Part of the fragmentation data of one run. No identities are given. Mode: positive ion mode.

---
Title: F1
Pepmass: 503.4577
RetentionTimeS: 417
peaks:
  96.088: 3
  110.058: 2
  120.996: 2
  123.086: 2
  123.115: 11
  191.179: 2
  210.151: 3
  221.146: 3
  222.179: 2
  236.153: 3
  268.959: 2
  276.201: 2
  291.298: 2
  305.178: 2
  311.284: 2
  419.223: 2
  430.366: 14
  431.380: 5
  448.302: 2
  465.101: 3
  482.239: 3
  503.460: 100

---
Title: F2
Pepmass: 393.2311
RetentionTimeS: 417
peaks:
  102.984: 30
  109.106: 19
  120.993: 51
  135.010: 100
  163.010: 18
  175.147: 14
  177.089: 38
  185.008: 16
  189.045: 12
  205.054: 11
  207.035: 47
  208.100: 12
  209.027: 12
  223.087: 13
  225.042: 41
  269.124: 14
  284.152: 18
  323.152: 18
  377.325: 42
  378.321: 12
  380.310: 20
  391.276: 16

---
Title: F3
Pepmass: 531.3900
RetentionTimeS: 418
peaks:
  127.112: 3
  189.172: 4
  245.079: 3
  261.134: 4
  268.232: 4
  271.275: 3
  279.252: 4
  293.085: 3
  304.172: 2
  365.091: 2
  402.107: 3
  417.208: 4
  454.235: 3
  471.052: 2
  474.230: 2
  487.269: 4
  499.217: 3
  510.289: 3
  516.431: 2
  528.441: 2
  529.272: 5
  531.387: 100

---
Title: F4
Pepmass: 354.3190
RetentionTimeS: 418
peaks:
  77.004: 9
  114.092: 13
  131.092: 13
  168.950: 21
  195.168: 14
  196.200: 12
  270.981: 16
  277.043: 12
  277.219: 12
  313.294: 14
  319.234: 12
  329.938: 9
  331.298: 40
  332.307: 10
  333.210: 11
  333.309: 13
  335.259: 10
  335.294: 26
  352.236: 26
  352.320: 32
  352.358: 14
  354.319: 100

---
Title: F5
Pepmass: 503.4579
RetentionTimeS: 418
peaks:
  123.117: 16
  153.003: 4
  156.985: 4
  196.140: 8
  209.114: 3
  263.200: 4
  267.205: 5
  346.268: 3
  364.331: 7
  369.190: 3
  370.305: 3
  379.202: 4
  391.262: 3
  430.369: 12
  431.368: 5
  432.371: 4
  439.258: 5
  441.479: 4
  478.379: 4
  485.327: 4
  501.442: 3
  503.455: 100

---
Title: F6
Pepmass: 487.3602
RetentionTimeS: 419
peaks:
  117.096: 6
  119.080: 6
  163.089: 6
  183.162: 4
  189.023: 5
  195.032: 4
  203.016: 5
  208.060: 4
  277.136: 5
  278.148: 5
  286.100: 4
  305.245: 4
  317.249: 5
  329.238: 5
  365.277: 4
  385.102: 5
  401.192: 5
  432.242: 5
  443.276: 5
  468.291: 9
  485.283: 5
  487.359: 100

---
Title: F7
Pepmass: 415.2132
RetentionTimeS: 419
peaks:
  84.043: 22
  93.067: 33
  97.066: 22
  120.997: 39
  128.084: 22
  167.101: 32
  175.001: 22
  184.072: 51
  185.075: 25
  185.180: 31
  232.069: 25
  264.269: 21
  294.190: 31
  310.899: 26
  314.793: 24
  338.336: 27
  339.294: 21
  349.979: 28
  353.221: 26
  370.035: 29
  413.225: 22
  415.216: 100

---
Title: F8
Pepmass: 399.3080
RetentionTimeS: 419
peaks:
  97.101: 4
  110.071: 5
  172.998: 5
  225.140: 2
  226.110: 3
  229.087: 4
  237.824: 3
  253.263: 4
  253.957: 2
  255.195: 3
  264.270: 5
  285.222: 3
  286.207: 4
  292.159: 4
  320.296: 2
  324.033: 4
  330.257: 4
  381.348: 6
  397.257: 5
  397.320: 4
  399.306: 100

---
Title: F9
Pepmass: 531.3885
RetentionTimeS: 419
peaks:
  95.086: 25
  167.101: 21
  175.132: 16
  186.994: 22
  198.112: 29
  211.198: 19
  234.984: 19
  248.122: 16
  274.058: 27
  277.220: 16
  291.722: 27
  293.042: 15
  323.220: 25
  325.130: 14
  373.202: 18
  398.250: 15
  454.303: 17
  455.295: 16
  471.285: 18
  491.061: 16
  514.250: 15
  531.385: 100

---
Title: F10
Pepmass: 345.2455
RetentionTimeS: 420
peaks:
  85.099: 24
  87.026: 15
  102.985: 10
  120.969: 4
  120.994: 100
  122.985: 8
  128.137: 3
  159.051: 18
  178.055: 13
  184.845: 17
  285.259: 11
  297.037: 13
  298.173: 10
  321.021: 14
  340.968: 9

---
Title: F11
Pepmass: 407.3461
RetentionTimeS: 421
peaks:
  113.135: 9
  124.999: 10
  129.068: 12
  149.131: 10
  181.872: 7
  184.050: 13
  184.073: 100
  264.269: 64
  265.279: 9
  341.150: 9
  347.030: 10
  360.990: 6
  363.229: 6
  366.206: 9
  366.375: 6
  367.229: 7
  371.219: 6
  373.385: 8
  389.258: 8
  390.257: 8
  405.293: 14
  405.388: 7

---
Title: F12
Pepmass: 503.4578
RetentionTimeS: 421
peaks:
  101.057: 4
  113.132: 6
  135.126: 4
  177.126: 7
  179.144: 5
  182.053: 4
  191.037: 7
  198.040: 5
  203.094: 5
  220.061: 5
  229.049: 4
  235.164: 5
  262.052: 5
  301.077: 4
  385.271: 5
  430.369: 20
  431.353: 5
  458.853: 4
  500.345: 5
  501.361: 4
  501.428: 4
  503.458: 100

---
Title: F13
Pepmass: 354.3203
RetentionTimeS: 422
peaks:
  97.043: 18
  99.062: 42
  103.048: 10
  105.074: 15
  113.079: 15
  117.074: 15
  144.092: 13
  182.160: 15
  195.102: 20
  211.080: 12
  221.227: 9
  237.241: 13
  243.210: 17
  257.227: 11
  266.237: 13
  269.141: 17
  308.905: 8
  313.265: 8
  331.299: 100
  332.302: 13
  352.341: 9
  354.317: 48

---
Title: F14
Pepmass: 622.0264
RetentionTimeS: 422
peaks:
  87.044: 5
  186.965: 6
  212.974: 7
  228.916: 9
  243.946: 7
  249.954: 6
  311.252: 6
  311.959: 5
  313.178: 16
  316.918: 8
  323.247: 6
  337.235: 5
  361.024: 6
  366.257: 7
  369.243: 20
  383.194: 6
  456.000: 6
  475.990: 6
  477.983: 10
  540.006: 9
  562.404: 6
  622.027: 100

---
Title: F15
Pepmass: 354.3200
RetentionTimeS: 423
peaks:
  99.040: 14
  99.061: 23
  111.061: 11
  115.076: 13
  117.071: 14
  124.122: 12
  153.085: 14
  157.139: 10
  254.044: 13
  294.770: 10
  311.276: 11
  314.289: 17
  319.297: 11
  321.767: 15
  326.156: 10
  329.111: 13
  331.301: 65
  332.302: 28
  336.301: 21
  349.311: 12
  352.361: 10
  354.320: 100

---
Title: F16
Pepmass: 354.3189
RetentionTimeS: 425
peaks:
  101.041: 15
  101.070: 10
  102.036: 11
  117.072: 17
  139.110: 14
  153.053: 12
  157.120: 10
  206.124: 15
  245.222: 15
  246.229: 12
  295.221: 11
  295.280: 13
  299.262: 7
  310.919: 9
  313.286: 28
  314.290: 11
  321.306: 10
  329.286: 13
  331.309: 62
  332.303: 11
  338.343: 10
  354.317: 100

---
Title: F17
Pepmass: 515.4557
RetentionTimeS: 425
peaks:
  123.116: 35
  127.077: 8
  133.974: 6
  204.992: 5
  215.128: 8
  217.956: 9
  233.176: 6
  256.271: 8
  271.221: 7
  274.253: 5
  321.236: 7
  345.150: 10
  345.356: 6
  390.303: 8
  410.142: 10
  442.362: 16
  443.374: 5
  444.387: 7
  497.380: 6
  499.118: 6
  513.320: 9
  515.455: 100

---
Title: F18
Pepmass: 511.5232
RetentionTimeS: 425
peaks:
  123.077: 16
  154.907: 15
  184.040: 17
  214.948: 13
  215.124: 13
  217.948: 12
  228.925: 18
  242.903: 16
  254.133: 14
  256.264: 100
  271.099: 17
  278.242: 19
  323.092: 24
  345.881: 21
  382.185: 12
  393.297: 18
  408.260: 14
  443.173: 16
  447.332: 17
  448.214: 17
  492.191: 12
  493.373: 13

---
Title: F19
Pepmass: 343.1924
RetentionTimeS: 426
peaks:
  150.097: 6
  152.149: 7
  154.124: 2
  163.070: 6
  165.088: 6
  185.124: 5
  211.132: 9
  243.885: 5
  262.164: 1
  283.268: 8
  299.170: 6
  303.230: 8
  310.936: 7
  319.844: 9
  322.186: 7
  326.288: 6
  327.243: 5
  329.744: 2
  341.213: 6
  341.263: 12
  343.195: 100

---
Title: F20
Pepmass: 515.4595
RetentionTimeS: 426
peaks:
  100.115: 7
  109.107: 6
  123.112: 9
  153.092: 6
  182.956: 8
  197.107: 7
  214.185: 7
  233.220: 7
  247.009: 6
  277.294: 5
  331.016: 7
  331.967: 5
  350.230: 6
  377.319: 5
  378.334: 6
  431.161: 6
  442.365: 15
  444.380: 19
  454.242: 9
  489.253: 6
  513.198: 6
  515.456: 100

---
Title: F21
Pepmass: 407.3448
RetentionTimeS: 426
peaks:
  99.114: 7
  119.052: 6
  123.013: 5
  166.066: 6
  182.961: 4
  184.072: 100
  184.101: 13
  185.077: 8
  207.021: 4
  224.166: 8
  264.269: 18
  265.269: 10
  269.087: 6
  299.096: 6
  305.216: 5
  354.169: 5
  360.991: 5
  369.221: 4
  385.106: 7
  399.334: 9
  399.850: 7
  405.330: 10

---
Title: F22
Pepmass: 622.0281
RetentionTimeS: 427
peaks:
  243.955: 4
  250.932: 4
  256.815: 4
  269.926: 4
  269.940: 4
  276.160: 4
  351.951: 5
  353.245: 5
  364.334: 6
  371.973: 4
  377.264: 6
  392.033: 5
  413.967: 5
  462.328: 4
  475.986: 4
  492.655: 4
  540.011: 5
  555.624: 6
  565.324: 8
  567.726: 4
  599.129: 4
  622.026: 100

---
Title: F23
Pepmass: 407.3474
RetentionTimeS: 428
peaks:
  109.103: 8
  147.082: 18
  153.059: 7
  184.073: 100
  185.100: 7
  224.130: 7
  264.269: 49
  265.267: 14
  291.201: 11
  326.164: 7
  327.175: 8
  329.176: 10
  330.147: 7
  331.226: 10
  345.308: 9
  347.124: 11
  363.267: 10
  363.295: 7
  364.195: 7
  365.260: 7
  398.331: 12
  405.225: 11

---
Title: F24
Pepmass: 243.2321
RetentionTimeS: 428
peaks:
  95.086: 9
  139.109: 11
  141.161: 7
  153.122: 3
  163.148: 7
  216.074: 11
  219.821: 6
  241.218: 7
  243.229: 100

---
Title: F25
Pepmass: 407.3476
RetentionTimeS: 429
peaks:
  86.096: 8
  95.084: 8
  184.072: 100
  184.109: 9
  185.070: 8
  201.070: 6
  201.091: 9
  204.094: 9
  233.162: 9
  264.267: 34
  276.061: 6
  281.119: 7
  289.175: 14
  361.219: 7
  363.802: 8
  370.310: 9
  387.313: 7
  388.309: 9
  399.351: 7
  399.853: 9
  405.177: 7
  405.294: 8

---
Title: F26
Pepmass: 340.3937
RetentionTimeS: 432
peaks:
  95.087: 4
  97.101: 7
  111.083: 3
  124.012: 3
  125.094: 3
  125.130: 3
  163.148: 4
  164.148: 5
  184.167: 4
  186.032: 4
  191.184: 3
  223.204: 3
  240.243: 3
  247.243: 8
  265.253: 6
  277.955: 3
  282.279: 100
  283.285: 7
  285.348: 4
  295.279: 3
  301.254: 3
  340.392: 80

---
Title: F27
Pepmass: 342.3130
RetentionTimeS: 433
peaks:
  92.905: 6
  97.103: 4
  100.076: 9
  109.093: 4
  111.152: 6
  114.088: 5
  124.123: 4
  135.114: 6
  150.141: 3
  156.138: 7
  183.030: 3
  198.185: 3
  212.134: 5
  223.217: 4
  247.247: 6
  265.270: 4
  273.142: 3
  282.276: 100
  283.279: 9
  325.305: 4
  337.208: 4
  340.395: 68

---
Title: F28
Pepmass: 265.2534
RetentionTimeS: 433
peaks:
  95.086: 21
  177.162: 20
  191.177: 17
  227.014: 11
  247.221: 16
  247.242: 13
  263.237: 25
  265.250: 100

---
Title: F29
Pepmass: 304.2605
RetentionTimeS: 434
peaks:
  175.139: 1
  195.098: 7
  214.189: 7
  238.901: 7
  246.065: 6
  261.870: 6
  304.264: 100

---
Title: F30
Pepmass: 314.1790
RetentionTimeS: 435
peaks:
  85.097: 9
  145.968: 31
  145.992: 34
  146.992: 33
  169.207: 4
  258.867: 28
  267.232: 21
  297.284: 20
  308.908: 17
  312.369: 31
  314.177: 100

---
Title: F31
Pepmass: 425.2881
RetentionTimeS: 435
peaks:
  83.083: 36
  125.108: 31
  159.931: 52
  184.073: 72
  198.080: 51
  221.091: 37
  239.002: 30
  266.955: 32
  298.005: 32
  307.199: 70
  309.231: 29
  326.251: 31
  329.171: 95
  360.173: 31
  360.201: 39
  379.285: 36
  382.819: 33
  383.183: 31
  385.239: 80
  389.269: 30
  390.259: 32
  425.293: 100

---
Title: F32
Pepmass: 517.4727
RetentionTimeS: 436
peaks:
  111.117: 2
  123.115: 14
  124.118: 2
  125.100: 2
  153.066: 2
  168.094: 2
  196.133: 2
  234.014: 2
  262.172: 2
  304.226: 2
  358.310: 2
  376.311: 2
  376.388: 2
  378.338: 6
  413.216: 2
  442.371: 3
  444.384: 13
  445.382: 7
  446.396: 3
  457.074: 2
  515.456: 10
  517.473: 100

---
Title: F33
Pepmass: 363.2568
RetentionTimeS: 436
peaks:
  102.982: 15
  111.114: 6
  117.095: 5
  120.995: 100
  127.158: 4
  139.001: 4
  140.009: 10
  168.180: 5
  169.191: 5
  175.041: 5
  177.059: 5
  195.059: 7
  207.084: 7
  211.112: 5
  246.840: 4
  278.832: 5
  299.179: 4
  307.191: 64
  308.191: 3
  322.242: 7
  338.233: 3
  363.258: 5

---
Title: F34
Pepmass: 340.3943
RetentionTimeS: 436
peaks:
  85.099: 3
  109.065: 2
  109.100: 4
  125.136: 4
  161.082: 4
  170.162: 4
  191.179: 1
  211.170: 2
  213.030: 2
  213.066: 4
  254.246: 3
  265.252: 3
  279.152: 3
  279.189: 7
  282.278: 47
  283.278: 1
  304.265: 4
  304.309: 4
  321.220: 3
  321.279: 4
  338.346: 2
  340.393: 100

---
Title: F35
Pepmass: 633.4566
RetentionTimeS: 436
peaks:
  121.103: 9
  191.134: 6
  297.094: 6
  301.153: 10
  304.260: 6
  305.257: 6
  307.051: 6
  309.209: 10
  321.238: 8
  336.007: 8
  339.217: 6
  351.252: 12
  353.227: 7
  379.279: 23
  380.294: 6
  385.237: 6
  386.233: 12
  443.207: 7
  567.156: 8
  569.161: 7
  609.690: 7
  633.455: 100

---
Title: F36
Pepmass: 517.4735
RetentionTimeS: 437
peaks:
  123.115: 3
  124.047: 1
  124.121: 2
  125.120: 1
  127.056: 2
  152.117: 2
  164.092: 1
  184.920: 2
  193.128: 1
  196.129: 1
  263.239: 1
  264.995: 1
  276.195: 1
  304.060: 2
  378.333: 3
  379.281: 1
  379.342: 1
  442.366: 3
  444.387: 9
  445.382: 2
  515.454: 11
  517.472: 100

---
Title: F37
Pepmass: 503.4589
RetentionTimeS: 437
peaks:
  96.075: 3
  123.116: 13
  181.947: 3
  201.034: 2
  241.202: 3
  361.102: 3
  364.321: 18
  365.324: 5
  366.341: 4
  385.210: 10
  401.010: 3
  430.367: 40
  431.374: 11
  432.382: 12
  433.386: 4
  482.236: 3
  486.422: 5
  501.279: 7
  501.318: 5
  501.375: 67
  501.436: 5
  503.454: 100

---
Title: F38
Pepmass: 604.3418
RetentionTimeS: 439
peaks:
  155.057: 4
  160.075: 4
  166.980: 4
  172.075: 6
  184.076: 4
  216.053: 4
  228.143: 5
  244.170: 4
  264.266: 4
  305.055: 10
  319.168: 6
  320.171: 5
  325.264: 4
  363.137: 8
  388.236: 7
  390.230: 4
  418.142: 9
  419.151: 12
  473.244: 8
  487.313: 4
  549.349: 4
  604.341: 100

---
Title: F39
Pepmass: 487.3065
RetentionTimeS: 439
peaks:
  118.097: 3
  167.020: 3
  167.100: 2
  181.161: 3
  231.100: 2
  294.049: 2
  329.177: 4
  330.081: 2
  343.195: 2
  363.301: 3
  365.222: 3
  382.270: 3
  421.078: 3
  429.063: 3
  439.272: 3
  448.257: 3
  453.827: 2
  455.310: 2
  459.280: 5
  485.261: 2
  485.293: 4
  487.308: 100

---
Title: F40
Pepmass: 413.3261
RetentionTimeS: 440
peaks:
  103.048: 9
  109.097: 11
  151.028: 16
  152.149: 9
  161.126: 7
  170.072: 8
  171.112: 6
  179.070: 6
  184.041: 8
  245.133: 6
  269.327: 3
  271.076: 8
  282.124: 11
  339.193: 7
  358.735: 7
  371.253: 5
  377.325: 7
  378.028: 6
  381.217: 6
  396.421: 7
  411.400: 4
  413.321: 100

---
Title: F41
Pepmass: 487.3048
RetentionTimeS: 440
peaks:
  153.122: 18
  184.070: 16
  217.125: 11
  221.105: 10
  225.196: 8
  241.987: 19
  290.050: 10
  296.037: 14
  319.281: 11
  325.266: 8
  326.254: 12
  329.180: 12
  357.286: 17
  363.223: 10
  370.232: 13
  393.322: 14
  439.288: 15
  442.370: 12
  459.273: 15
  470.049: 10
  485.296: 9
  487.305: 100

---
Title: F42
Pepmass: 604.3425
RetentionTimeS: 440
peaks:
  142.999: 35
  175.135: 57
  178.996: 32
  197.990: 27
  230.054: 29
  233.150: 30
  261.067: 38
  261.115: 27
  304.099: 27
  320.230: 30
  336.206: 33
  349.287: 27
  362.280: 27
  388.224: 26
  447.295: 36
  565.324: 34
  578.355: 32
  586.904: 27
  593.320: 40
  601.362: 33
  602.059: 33
  604.336: 100

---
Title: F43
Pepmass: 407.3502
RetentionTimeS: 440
peaks:
  83.085: 15
  104.999: 13
  125.005: 17
  170.150: 16
  181.155: 12
  184.044: 9
  184.072: 100
  184.950: 14
  185.082: 9
  195.124: 23
  211.116: 15
  218.861: 10
  223.109: 17
  224.171: 24
  237.973: 9
  248.247: 14
  264.266: 98
  265.269: 10
  305.772: 15
  324.090: 11
  325.272: 17
  405.253: 9

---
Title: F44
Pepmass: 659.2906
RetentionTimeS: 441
peaks:
  117.054: 18
  117.085: 15
  238.996: 14
  240.008: 18
  240.237: 19
  283.289: 14
  286.049: 17
  297.245: 15
  347.199: 13
  375.254: 20
  377.315: 18
  379.286: 17
  385.251: 13
  387.683: 18
  393.237: 22
  404.713: 16
  429.287: 20
  488.185: 19
  499.214: 18
  529.203: 18
  657.547: 15
  659.286: 100

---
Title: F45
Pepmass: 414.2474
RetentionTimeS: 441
peaks:
  151.025: 14
  163.105: 9
  167.020: 14
  184.069: 26
  188.032: 10
  196.041: 17
  203.174: 15
  217.069: 10
  226.213: 11
  262.251: 16
  267.195: 10
  294.280: 13
  299.220: 13
  330.133: 12
  355.295: 11
  358.219: 13
  369.895: 11
  373.357: 12
  378.376: 8
  386.301: 13
  396.308: 16
  414.246: 100

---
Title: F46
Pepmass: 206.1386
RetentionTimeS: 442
peaks:
  151.111: 18
  206.136: 100

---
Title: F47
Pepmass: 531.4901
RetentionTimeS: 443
peaks:
  123.115: 19
  168.104: 5
  211.011: 3
  213.165: 4
  223.132: 3
  250.994: 3
  253.140: 3
  256.001: 4
  331.684: 4
  364.350: 4
  373.287: 4
  421.228: 3
  453.330: 4
  456.957: 4
  458.401: 23
  459.401: 10
  460.431: 3
  488.173: 4
  513.472: 4
  529.471: 9
  529.518: 4
  531.487: 100

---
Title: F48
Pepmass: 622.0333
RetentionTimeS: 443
peaks:
  184.074: 4
  196.958: 4
  227.993: 6
  248.983: 5
  267.942: 11
  279.044: 4
  287.956: 5
  289.954: 4
  311.959: 4
  321.243: 15
  322.243: 4
  338.247: 5
  341.995: 4
  364.057: 4
  370.142: 3
  393.964: 7
  398.999: 4
  415.982: 4
  494.285: 4
  540.018: 7
  558.009: 4
  622.028: 100

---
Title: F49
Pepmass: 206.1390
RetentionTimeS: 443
peaks:
  163.908: 11
  181.932: 11
  188.126: 10
  206.140: 100

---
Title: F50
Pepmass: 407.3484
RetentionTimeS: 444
peaks:
  109.096: 8
  111.117: 7
  156.143: 9
  169.072: 10
  184.072: 100
  223.063: 7
  239.239: 7
  264.266: 47
  265.255: 8
  265.272: 9
  266.271: 8
  353.165: 7
  358.227: 10
  360.174: 9
  365.255: 6
  367.223: 8
  368.222: 7
  387.280: 8
  398.343: 10
  398.835: 8
  399.346: 15
  405.332: 14

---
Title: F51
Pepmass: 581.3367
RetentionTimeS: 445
peaks:
  95.085: 15
  107.049: 12
  180.078: 16
  233.181: 12
  251.087: 11
  251.147: 11
  263.226: 13
  289.145: 13
  332.315: 11
  363.235: 12
  401.283: 11
  443.289: 16
  453.378: 16
  461.285: 15
  463.333: 12
  509.279: 12
  521.306: 47
  545.296: 12
  578.251: 14
  578.367: 11
  579.061: 11
  581.332: 100

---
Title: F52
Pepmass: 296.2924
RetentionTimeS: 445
peaks:
  95.040: 60
  114.100: 61
  137.131: 20
  139.110: 16
  152.156: 100
  169.193: 36
  211.036: 46
  226.019: 50
  226.176: 50
  233.891: 71
  239.241: 81
  249.081: 67
  254.919: 50
  255.231: 74
  257.098: 56
  257.146: 69
  257.242: 65
  279.264: 18
  294.278: 58
  296.295: 88

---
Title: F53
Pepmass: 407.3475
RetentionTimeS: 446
peaks:
  109.099: 5
  124.996: 10
  184.071: 100
  185.062: 11
  195.138: 5
  222.221: 6
  234.225: 6
  241.076: 5
  264.268: 59
  265.271: 5
  275.022: 7
  307.198: 6
  351.230: 4
  367.199: 5
  367.228: 9
  368.398: 7
  369.282: 8
  370.366: 6
  375.327: 5
  398.345: 8
  399.353: 9
  405.327: 8

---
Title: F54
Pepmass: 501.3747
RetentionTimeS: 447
peaks:
  123.119: 21
  145.078: 38
  163.073: 100
  172.012: 20
  193.124: 24
  215.009: 30
  221.021: 22
  227.099: 20
  228.118: 28
  231.173: 24
  239.128: 61
  304.007: 23
  315.181: 24
  343.234: 21
  345.251: 29
  369.279: 29
  393.301: 30
  420.187: 25
  463.321: 21
  470.376: 30
  499.263: 29
  499.307: 31

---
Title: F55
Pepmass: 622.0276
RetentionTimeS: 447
peaks:
  117.093: 4
  143.052: 4
  173.112: 4
  175.134: 5
  227.932: 5
  228.136: 5
  228.903: 5
  233.169: 4
  268.001: 5
  299.987: 4
  300.930: 4
  319.164: 7
  326.003: 4
  331.955: 7
  394.978: 6
  395.102: 4
  413.969: 8
  415.110: 4
  424.991: 6
  439.090: 21
  540.006: 4
  622.030: 100

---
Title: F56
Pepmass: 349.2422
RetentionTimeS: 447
peaks:
  97.107: 17
  102.989: 13
  120.995: 100
  121.020: 16
  139.003: 23
  177.087: 11
  201.970: 11
  214.086: 10
  289.180: 35
  307.153: 17
  307.185: 37
  307.249: 17
  308.202: 26
  331.233: 9
  347.288: 11
  349.242: 26

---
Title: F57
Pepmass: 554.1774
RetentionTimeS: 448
peaks:
  207.036: 10
  209.029: 5
  223.063: 39
  224.064: 8
  225.041: 23
  226.038: 8
  265.017: 7
  266.999: 7
  268.000: 5
  281.050: 29
  282.054: 6
  283.035: 8
  285.011: 20
  297.086: 10
  299.063: 25
  300.064: 7
  355.071: 33
  356.072: 15
  371.102: 100
  372.098: 23
  373.098: 14
  445.132: 7

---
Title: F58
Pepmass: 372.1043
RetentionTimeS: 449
peaks:
  91.056: 12
  115.061: 12
  117.041: 14
  129.018: 11
  133.926: 13
  193.977: 14
  214.192: 13
  248.985: 13
  265.018: 24
  267.002: 35
  268.978: 19
  269.977: 16
  283.028: 15
  285.009: 84
  286.012: 29
  287.007: 20
  299.065: 50
  355.072: 100
  356.071: 79
  357.065: 55
  370.298: 16
  372.106: 14

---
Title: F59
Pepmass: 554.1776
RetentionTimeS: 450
peaks:
  207.035: 12
  223.063: 63
  224.064: 19
  225.041: 16
  265.021: 10
  266.999: 17
  268.003: 7
  269.001: 6
  281.053: 12
  282.053: 13
  285.010: 35
  286.008: 9
  287.006: 7
  297.083: 20
  299.065: 37
  300.067: 11
  355.070: 61
  356.073: 24
  357.063: 6
  371.100: 100
  372.101: 36
  373.105: 10

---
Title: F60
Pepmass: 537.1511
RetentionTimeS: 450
peaks:
  95.084: 10
  117.077: 11
  188.867: 12
  193.024: 13
  223.062: 40
  224.060: 14
  267.001: 27
  273.985: 10
  281.051: 22
  282.050: 12
  283.040: 11
  285.006: 24
  299.062: 40
  355.068: 43
  356.069: 27
  360.341: 14
  371.101: 100
  372.100: 28
  373.092: 16
  495.250: 11
  520.237: 10
  534.300: 12

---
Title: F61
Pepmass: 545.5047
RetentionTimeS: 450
peaks:
  123.115: 24
  207.095: 10
  253.148: 13
  268.054: 13
  355.075: 13
  361.176: 11
  402.343: 13
  403.346: 12
  405.332: 10
  406.376: 15
  470.395: 18
  471.392: 13
  471.412: 15
  472.421: 30
  476.795: 10
  492.829: 12
  526.263: 14
  526.460: 13
  543.327: 17
  543.406: 14
  543.494: 100
  545.508: 93

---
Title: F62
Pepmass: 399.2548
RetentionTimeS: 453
peaks:
  103.042: 8
  135.120: 7
  164.971: 7
  171.051: 7
  173.985: 7
  175.004: 9
  197.032: 10
  203.024: 10
  207.063: 7
  219.033: 6
  223.002: 8
  253.199: 9
  315.169: 15
  333.173: 27
  352.183: 9
  358.203: 10
  374.201: 10
  385.326: 7
  397.199: 8
  397.268: 20
  397.304: 8
  399.255: 100

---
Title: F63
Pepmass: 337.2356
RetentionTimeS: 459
peaks:
  115.969: 7
  157.036: 6
  161.131: 4
  164.875: 3
  167.983: 5
  178.019: 4
  184.006: 5
  242.875: 5
  247.239: 5
  249.143: 4
  252.094: 6
  254.076: 3
  270.960: 4
  292.902: 4
  293.113: 3
  296.335: 6
  298.322: 4
  317.286: 6
  321.235: 2
  322.329: 3
  335.221: 3
  337.237: 100

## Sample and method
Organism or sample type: Homo sapiens
MS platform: maXis
Method: C18 reverse phase, ESI positive, maXis
Material: saliva
Clinical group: severe dental caries
Extract: methanol-water (4:1)
Dentition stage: Mixed
Project: Children Saliva
Keywords: Saliva Childhood Caries Health
MassIVE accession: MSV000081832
